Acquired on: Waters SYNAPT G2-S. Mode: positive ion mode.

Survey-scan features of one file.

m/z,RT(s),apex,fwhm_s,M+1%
112.051,66,2.0e3,25,-
256.093,66,1.8e3,28,-
124.992,66,1.3e3,20,-
197.005,66,1.1e3,20,-
341.026,66,1.1e3,15,-
213.123,66,8.7e2,36,-
208.061,66,8.0e2,40,-
308.085,66,7.7e2,20,-
270.110,66,7.2e2,28,-
193.930,66,5.5e2,45,-
144.992,66,4.7e2,32,-
259.079,66,4.5e2,36,-
170.117,66,3.4e2,25,-
269.110,71,2.0e3,16,-
235.080,71,1.8e3,25,-
184.096,71,1.6e3,16,-
229.032,71,1.6e3,28,-
169.097,71,1.2e3,25,-
119.017,71,1.1e3,21,-
228.085,71,9.9e2,23,-
201.037,71,9.0e2,25,-
213.098,71,4.3e2,25,-
389.043,71,3.7e2,16,-
169.048,74,1.4e3,16,-
177.957,74,4.7e2,32,-
236.937,74,4.3e2,28,-
185.092,79,1.6e3,25,-
213.086,79,1.5e3,16,-
163.087,79,1.5e3,16,-
182.044,79,1.3e3,13,-
153.055,79,1.3e3,25,-
151.061,79,1.1e3,16,-
215.103,79,7.9e2,32,-
230.115,79,7.7e2,25,-
115.966,79,5.7e2,21,-
159.956,79,5.0e2,36,-
152.988,79,3.8e2,28,-
253.116,82,1.9e3,12,-
108.045,82,1.9e3,33,-
237.086,82,1.6e3,20,-
237.017,82,1.3e3,28,-
140.082,82,1.2e3,16,-
359.036,82,9.6e2,16,-
166.123,82,9.5e2,16,-
135.056,82,9.3e2,16,-
257.981,82,6.6e2,20,-
182.997,82,5.0e2,28,-
143.002,82,4.9e2,33,-
132.044,87,1.5e3,20,-
261.097,87,1.5e3,16,-
233.112,87,1.3e3,20,-
186.056,87,1.2e3,23,-
190.934,91,1.4e3,32,-
322.038,91,1.2e3,20,-
151.922,91,1.0e3,20,-
191.941,91,8.4e2,36,-
153.911,91,6.9e2,36,-
218.928,91,6.4e2,20,-
209.939,91,5.3e2,25,-
301.076,91,5.1e2,23,-
204.033,91,4.0e2,20,-
268.910,94,1.0e3,25,-
413.265,94,9.8e2,48,-
128.071,94,9.3e2,12,-
139.988,94,7.2e2,40,-
167.917,94,7.0e2,25,-
208.944,94,7.0e2,28,-
126.972,94,6.9e2,23,-
130.967,94,6.9e2,36,-
245.895,94,6.5e2,20,-
114.972,94,5.3e2,25,-
181.933,94,4.8e2,33,-
250.899,94,4.8e2,20,-
117.935,94,4.6e2,28,-
158.962,94,4.6e2,28,-
209.927,94,4.5e2,25,-
237.979,99,1.9e3,15,-
253.072,99,1.6e3,15,-
287.100,99,7.4e2,56,-
190.046,99,7.3e2,23,-
112.956,99,7.2e2,40,-
182.044,107,1.9e3,22,-
244.062,107,1.3e3,57,-
292.083,111,2.0e3,13,-
241.069,111,1.7e3,20,-
162.022,111,1.4e3,32,-
162.091,111,1.2e3,17,-
224.128,115,2.1e3,37,-
285.092,115,1.9e3,29,-
208.133,115,1.7e3,24,-
264.123,115,1.7e3,53,-
183.064,119,2.0e3,42,-
299.109,119,1.8e3,49,-
441.135,119,1.8e3,49,-
438.137,119,1.5e3,29,-
244.097,119,1.3e3,58,-
121.065,119,1.3e3,78,-
425.105,123,1.9e3,49,-
218.117,123,1.9e3,37,-
175.075,123,1.5e3,73,-
245.079,123,1.5e3,66,-
467.114,123,1.4e3,46,-
246.112,128,2.0e3,34,-
443.151,128,1.7e3,54,-
161.096,131,1.9e3,34,-
189.091,131,1.9e3,66,-
375.128,140,8.1e2,16,-
286.108,144,2.0e3,36,-
328.117,144,1.7e3,20,-
323.110,144,1.7e3,32,-
295.151,144,1.5e3,101,-
277.105,144,1.4e3,49,-
415.153,144,1.2e3,24,-
179.107,144,1.2e3,42,-
195.100,144,1.1e3,29,-
353.157,144,1.0e3,32,-
481.128,144,7.2e2,25,-
263.090,148,2.1e3,50,-
253.105,148,1.9e3,37,-
293.136,148,1.5e3,54,-
145.102,148,8.1e2,92,-
273.074,152,1.3e3,37,-
419.094,156,1.8e3,57,-
131.086,156,1.8e3,34,-
337.166,156,1.7e3,29,-
140.069,156,1.3e3,34,-
301.073,156,1.1e3,45,-
229.085,156,7.8e2,57,-
321.095,156,7.0e2,22,-
319.125,160,1.9e3,37,-
203.070,160,1.7e3,86,-
433.108,160,1.5e3,41,-
403.097,160,1.3e3,25,-
371.130,160,1.1e3,62,-
439.157,160,1.0e3,17,-
217.086,160,9.0e2,37,-
159.080,160,7.8e2,37,-
147.081,165,2.0e3,40,-
346.130,165,1.9e3,12,-
133.065,165,1.5e3,29,-
133.102,165,1.3e3,57,-
119.086,165,1.2e3,61,-
145.065,165,1.1e3,37,-
447.126,165,1.1e3,74,-
289.105,165,7.3e2,90,-
219.102,168,1.5e3,70,-
171.149,168,7.4e2,90,-
229.120,173,2.0e3,42,-
279.092,173,1.5e3,45,-
297.131,173,9.5e2,29,-
235.133,173,9.0e2,54,-
194.118,177,1.8e3,17,-
303.085,177,1.7e3,66,-
451.156,177,1.5e3,37,-
275.128,180,1.9e3,24,-
405.114,180,1.8e3,20,-
143.086,180,8.1e2,57,-
187.126,180,6.1e2,125,-
414.268,180,5.7e2,116,-
469.166,185,1.8e3,20,-
201.125,185,1.1e3,33,-
467.155,185,1.1e3,50,-
417.115,185,8.2e2,42,-
339.140,185,7.5e2,29,-
365.121,188,1.4e3,29,-
269.149,188,1.3e3,24,-
411.165,188,8.5e2,25,-
405.079,188,4.8e2,28,-
152.986,188,4.2e2,24,-
113.941,188,3.7e2,32,-
293.139,193,1.8e3,32,-
262.109,193,1.5e3,24,-
153.055,193,1.5e3,40,-
443.130,193,6.5e2,41,-
193.050,193,6.1e2,17,-
279.120,197,1.2e3,48,-
416.077,197,4.4e2,33,-
291.121,202,1.4e3,12,-
229.141,202,1.1e3,37,-
448.252,202,9.6e2,20,-
277.104,202,8.7e2,23,-
287.087,202,8.5e2,35,-
109.102,202,6.7e2,68,-
467.146,202,5.0e2,37,-
313.108,202,4.0e2,15,-
447.196,205,1.9e3,20,-
287.146,205,1.6e3,37,-
269.136,205,1.5e3,17,-
277.141,205,8.3e2,85,-
371.169,205,7.9e2,37,-
451.167,205,7.1e2,28,-
232.097,205,6.2e2,32,-
220.097,205,5.7e2,20,-
316.211,208,2.0e3,15,-
231.062,208,1.5e3,15,-
287.131,208,1.2e3,32,-
225.043,208,1.1e3,20,-
128.063,208,6.8e2,45,-
330.136,208,5.7e2,32,-
218.081,208,5.0e2,17,-
